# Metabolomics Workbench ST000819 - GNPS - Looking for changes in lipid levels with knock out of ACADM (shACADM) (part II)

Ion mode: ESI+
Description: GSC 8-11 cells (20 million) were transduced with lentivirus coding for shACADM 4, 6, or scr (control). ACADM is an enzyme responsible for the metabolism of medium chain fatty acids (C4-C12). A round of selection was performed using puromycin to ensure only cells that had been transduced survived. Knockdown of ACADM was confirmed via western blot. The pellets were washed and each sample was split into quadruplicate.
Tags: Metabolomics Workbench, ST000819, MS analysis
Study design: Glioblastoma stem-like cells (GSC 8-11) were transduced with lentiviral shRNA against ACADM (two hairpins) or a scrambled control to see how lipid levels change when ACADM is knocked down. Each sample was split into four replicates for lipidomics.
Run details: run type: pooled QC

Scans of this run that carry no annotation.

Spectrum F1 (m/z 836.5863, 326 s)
strong (>30%): 778.5353 818.5968
medium (5-30%): 184.0713 754.5202
weak (<5%): 776.5255

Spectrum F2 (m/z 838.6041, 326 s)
strong (>30%): 780.5502 838.6077
medium (5-30%): 184.0727 820.6148

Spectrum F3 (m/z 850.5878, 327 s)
strong (>30%): 850.5874
medium (5-30%): 667.5220 791.5076 832.5826
weak (<5%): 184.0729 508.4952 752.5165 790.5041 792.5478

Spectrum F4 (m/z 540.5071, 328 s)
strong (>30%): 540.5047
medium (5-30%): 59.0632 523.4740
weak (<5%): 133.0865 151.0812 151.1462 164.0802 221.2354 264.2692 327.1816 487.4474 491.4301 505.4597 523.4177 523.4290 523.5226

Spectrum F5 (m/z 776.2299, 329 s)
strong (>30%): 355.0688 371.0987 593.4501 717.4411 776.2274
medium (5-30%): 223.0633 281.0485 297.0813 341.0153 429.0855 445.1172 503.1045 519.1339 730.5358 741.1912
weak (<5%): 184.0715 266.9932 571.4709

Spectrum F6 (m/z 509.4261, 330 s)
strong (>30%): 509.4302
medium (5-30%): 59.0628 118.1202 429.3128 451.3795 491.4413
weak (<5%): 59.0887 149.0317 149.0593 165.1602 209.1497 262.2509 279.1942 391.3213 473.4709 491.4557 491.4757 492.2755

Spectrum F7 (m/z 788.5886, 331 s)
strong (>30%): 730.5350
medium (5-30%): 184.0727 788.5886

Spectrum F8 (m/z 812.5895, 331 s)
strong (>30%): 754.5345 794.6010 812.5995
medium (5-30%): 184.0727
weak (<5%): 752.5166

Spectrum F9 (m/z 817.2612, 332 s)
strong (>30%): 730.5342
medium (5-30%): 184.0727 219.1747 817.2531

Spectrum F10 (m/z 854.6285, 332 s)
strong (>30%): 184.0728 836.6099

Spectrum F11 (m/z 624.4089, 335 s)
strong (>30%): 624.4117
medium (5-30%): 74.0987 133.0632 313.2693 323.3055 327.2469 351.2184 473.3698 589.4734 589.4975 589.5613 607.4443
weak (<5%): 175.1499 221.0783 259.2024 495.2672 564.4225 571.4573

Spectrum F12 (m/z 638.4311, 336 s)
strong (>30%): 621.3064 638.4271
medium (5-30%): 88.1140 335.1769 509.1839 565.2449
weak (<5%): 453.1195

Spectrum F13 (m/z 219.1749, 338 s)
strong (>30%): 98.9764 219.1753
medium (5-30%): 119.0843 133.1029 158.9961 159.0327 203.1424
weak (<5%): 79.0602 91.0559 105.0690 121.1011 145.1003 147.0774 161.0939 170.1038 175.1461 187.1138 188.1239

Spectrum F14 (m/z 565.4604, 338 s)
strong (>30%): 489.3928 565.4556
medium (5-30%): 59.0634 429.3737 547.4492
weak (<5%): 177.0841 505.4295 505.4461

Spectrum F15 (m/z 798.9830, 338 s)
strong (>30%): 184.0778 780.5525
medium (5-30%): 184.0674 184.0975 391.2825 391.3041 778.5240 778.5418 780.5966

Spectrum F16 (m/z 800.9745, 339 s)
strong (>30%): 219.1738
medium (5-30%): 184.0725 784.5282

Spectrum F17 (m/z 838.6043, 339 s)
strong (>30%): 780.5500 838.6069
medium (5-30%): 184.0728 820.6169

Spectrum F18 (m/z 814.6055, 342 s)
strong (>30%): 756.5495
medium (5-30%): 184.0724 814.6005

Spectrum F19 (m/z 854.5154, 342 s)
strong (>30%): 577.5157 836.6089
medium (5-30%): 184.0723 781.5514 837.5429
weak (<5%): 794.4897 795.4834

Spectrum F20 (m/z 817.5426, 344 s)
strong (>30%): 759.5536 817.5356
medium (5-30%): 184.0710 219.1745 744.4465
weak (<5%): 179.1064 518.2646 601.5202 632.3318 688.4005 757.4747 758.5575 800.5374

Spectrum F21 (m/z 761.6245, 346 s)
strong (>30%): 703.5715
medium (5-30%): 184.0731 761.6238

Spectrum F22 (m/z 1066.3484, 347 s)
strong (>30%): 703.5707 704.5709 725.5515 726.5545 1066.3385
medium (5-30%): 184.0721 666.4780
weak (<5%): 667.4821

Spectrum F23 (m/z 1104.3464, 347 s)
strong (>30%): 703.5773 725.5513
medium (5-30%): 184.0723 666.4803 726.5569 780.5527 802.5132

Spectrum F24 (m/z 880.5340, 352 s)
strong (>30%): 603.5328 880.5393
medium (5-30%): 845.6089 863.5665 863.6237
weak (<5%): 521.5093 820.5127

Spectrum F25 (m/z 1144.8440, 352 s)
strong (>30%): 703.5715 725.5510 728.5179 729.5909 756.5533 778.5262 782.5507 804.5415
medium (5-30%): 184.0728 726.5541 744.5599 745.4527 751.5739 766.5406 779.5443 782.5814 783.5784 805.5422

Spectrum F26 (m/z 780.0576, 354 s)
strong (>30%): 184.0722 596.4683 720.4656
medium (5-30%): 719.4597 721.4743 751.5701 752.5726 754.5618 777.0272
weak (<5%): 146.9787 569.5044 573.4780 595.4598 729.5822 730.5870 755.5340 755.5697 756.5451

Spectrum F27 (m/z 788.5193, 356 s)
strong (>30%): 184.0723 730.5916
medium (5-30%): 603.5319 647.5001 729.4797 729.5875
weak (<5%): 605.5020

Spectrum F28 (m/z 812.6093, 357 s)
strong (>30%): 794.6020 812.6071
medium (5-30%): 184.0732
weak (<5%): 627.5345 795.5651

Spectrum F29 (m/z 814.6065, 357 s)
strong (>30%): 184.0723 756.5518
medium (5-30%): 673.5183 754.5414 796.6112
weak (<5%): 729.4747

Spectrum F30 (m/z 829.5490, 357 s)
strong (>30%): 829.5518
medium (5-30%): 646.4863 770.4780 771.5713
weak (<5%): 184.0723 624.5057 645.4836 769.4772 811.5982
